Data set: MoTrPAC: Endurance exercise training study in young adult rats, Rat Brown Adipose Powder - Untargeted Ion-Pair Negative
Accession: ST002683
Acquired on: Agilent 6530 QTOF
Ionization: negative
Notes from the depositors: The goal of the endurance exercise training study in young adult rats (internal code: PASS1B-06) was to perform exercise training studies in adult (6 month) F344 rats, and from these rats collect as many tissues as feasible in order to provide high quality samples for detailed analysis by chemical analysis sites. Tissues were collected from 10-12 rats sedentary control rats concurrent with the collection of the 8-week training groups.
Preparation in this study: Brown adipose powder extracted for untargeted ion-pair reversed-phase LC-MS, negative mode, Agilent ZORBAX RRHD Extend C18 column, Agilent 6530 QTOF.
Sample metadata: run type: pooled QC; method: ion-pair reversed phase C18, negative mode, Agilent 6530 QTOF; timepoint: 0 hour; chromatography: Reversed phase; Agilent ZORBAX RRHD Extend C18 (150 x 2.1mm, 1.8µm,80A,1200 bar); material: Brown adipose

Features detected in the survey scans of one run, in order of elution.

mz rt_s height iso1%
1064.003 870 2.3e3 -
1066.003 870 2.3e3 -
963.991 870 2.2e3 -
951.993 870 2.0e3 -
984.983 870 1.9e3 -
554.284 870 1.8e3 -
472.320 871 2.9e3 -
1110.005 871 2.7e3 -
1138.007 871 2.6e3 -
1098.004 871 2.5e3 -
1146.001 871 2.5e3 -
1186.003 871 2.4e3 -
961.989 871 1.8e3 -
1044.294 872 8.6e3 51
279.153 872 6.9e3 -
983.967 872 4.9e3 -
1066.275 872 3.5e3 42
953.010 872 3.0e3 -
1158.010 872 2.7e3 -
291.186 872 2.4e3 -
943.993 872 2.0e3 -
564.293 873 6.4e3 -
388.231 873 6.2e3 20
1092.009 873 2.6e3 -
1122.977 873 2.3e3 -
1050.004 873 2.2e3 -
1168.010 873 2.1e3 -
1005.999 873 1.9e3 -
808.568 874 8.5e3 62
581.314 874 4.1e3 -
231.936 874 4.0e3 -
280.151 874 3.2e3 -
328.186 874 3.2e3 -
1040.000 874 2.6e3 -
1122.008 874 2.6e3 -
1044.002 874 2.5e3 -
586.305 874 2.4e3 -
498.326 874 2.0e3 -
1068.290 874 1.9e3 -
100.931 874 1.8e3 -
683.235 875 7.9e3 -
768.210 875 4.7e3 -
489.347 875 4.1e3 -
974.255 875 4.0e3 60
611.357 875 3.6e3 39
283.229 875 3.2e3 -
853.185 875 3.0e3 -
906.992 875 2.4e3 -
998.252 875 2.0e3 -
1160.909 876 3.4e3 -
1075.964 877 3.7e3 44
497.293 877 3.7e3 -
505.334 878 7.8e3 23
745.452 878 6.4e3 38
518.258 878 5.4e3 -
844.931 878 4.0e3 -
543.357 878 3.6e3 -
767.433 878 3.1e3 -
1174.022 878 1.8e3 -
1018.014 878 1.8e3 -
557.417 879 6.1e3 -
809.583 879 6.1e3 -
824.539 879 5.6e3 -
816.268 879 4.6e3 -
389.301 879 4.5e3 -
901.242 879 4.3e3 46
983.983 879 4.2e3 -
494.283 879 3.8e3 -
1155.168 879 3.7e3 -
486.866 879 3.5e3 -
737.044 879 3.4e3 -
374.156 879 3.4e3 -
986.219 879 3.2e3 56
810.576 879 3.0e3 34
1064.439 879 2.9e3 -
293.173 879 2.7e3 -
653.064 879 2.4e3 -
1071.195 879 2.3e3 -
578.366 879 2.3e3 -
316.915 879 2.2e3 -
62.987 879 2.0e3 -
1124.023 879 1.9e3 -
822.588 879 1.9e3 -
1180.032 879 1.8e3 -
646.317 880 8.5e3 45
979.998 880 7.8e3 -
611.366 880 4.9e3 -
731.292 880 4.6e3 52
589.377 880 2.5e3 -
382.123 880 2.4e3 -
570.314 880 2.4e3 -
394.165 880 2.1e3 -
568.090 880 2.1e3 -
283.257 880 2.1e3 -
478.140 880 1.9e3 -
1004.011 880 1.8e3 -
132.920 881 3.5e3 -
1149.419 881 2.3e3 -
1198.030 881 2.0e3 -
1080.018 881 1.9e3 -
126.987 882 2.1e3 -
906.011 883 6.6e3 -
990.992 883 4.4e3 52
603.304 883 3.7e3 -
974.288 883 2.5e3 -
1160.946 883 2.4e3 -
283.263 883 2.0e3 -
397.226 884 8.7e3 -
529.290 884 7.7e3 26
643.288 884 5.8e3 -
474.261 884 4.1e3 -
323.169 884 3.8e3 34
562.297 884 3.7e3 -
328.195 884 3.6e3 -
526.314 884 3.3e3 43
474.343 884 3.2e3 -
231.943 884 3.1e3 -
489.365 884 3.1e3 -
659.341 884 2.3e3 -
271.226 884 2.2e3 -
1160.038 884 2.0e3 -
744.319 884 1.8e3 -
540.314 885 7.7e3 28
953.445 885 5.5e3 -
567.353 885 5.1e3 -
931.463 885 4.7e3 -
441.253 885 4.7e3 -
494.299 885 4.4e3 50
568.355 885 3.7e3 28
701.292 885 3.6e3 52
1038.423 885 3.6e3 -
579.305 885 3.4e3 -
494.331 885 2.9e3 -
1123.400 885 2.7e3 -
477.318 885 2.4e3 -
475.338 885 2.0e3 -
982.014 885 1.8e3 -
1129.147 886 4.5e3 -
959.198 887 7.8e3 -
653.245 887 5.5e3 -
486.876 887 5.5e3 -
1044.177 887 4.7e3 -
741.808 887 4.3e3 -
875.223 887 3.7e3 -
485.279 887 3.6e3 -
826.786 887 3.4e3 -
1046.344 887 2.9e3 40
911.763 887 2.7e3 -
1038.020 887 2.2e3 -
1081.718 887 2.0e3 -
382.130 887 1.8e3 -
522.303 888 8.0e3 32
765.244 888 5.8e3 25
557.427 888 5.7e3 41
656.832 888 5.5e3 -
253.217 888 2.7e3 -
434.238 888 2.7e3 -
554.297 888 2.3e3 -
996.740 888 2.1e3 -
829.295 889 2.9e3 42
738.278 889 1.9e3 -
750.072 890 9.7e3 -
323.189 890 7.9e3 -
1005.006 890 3.8e3 -
1174.967 890 2.1e3 -
663.292 891 9.9e3 39
410.236 891 9.0e3 -
835.049 891 8.1e3 -
531.273 891 7.9e3 43
552.334 891 5.4e3 42
843.312 891 4.8e3 49
920.027 891 4.6e3 42
928.290 891 3.5e3 57
1089.989 891 3.3e3 38
535.240 891 2.9e3 -
605.245 891 2.8e3 -
471.216 891 2.6e3 -
685.271 891 2.0e3 -
976.305 892 9.8e3 47
673.358 892 7.7e3 45
651.375 892 7.6e3 46
407.187 892 6.3e3 28
557.385 892 6.1e3 39
654.305 892 5.1e3 -
758.334 892 4.5e3 50
645.310 892 4.4e3 36
998.289 892 2.7e3 -
295.228 892 2.5e3 -
225.186 892 2.4e3 -
776.451 892 2.3e3 -
818.501 892 2.3e3 -
337.185 892 2.3e3 -
637.359 892 2.3e3 -
669.297 892 2.1e3 47
497.314 892 2.1e3 -
493.338 892 1.9e3 -
592.251 893 6.4e3 -
852.584 893 2.6e3 -
335.189 893 2.4e3 -
677.229 893 2.0e3 -
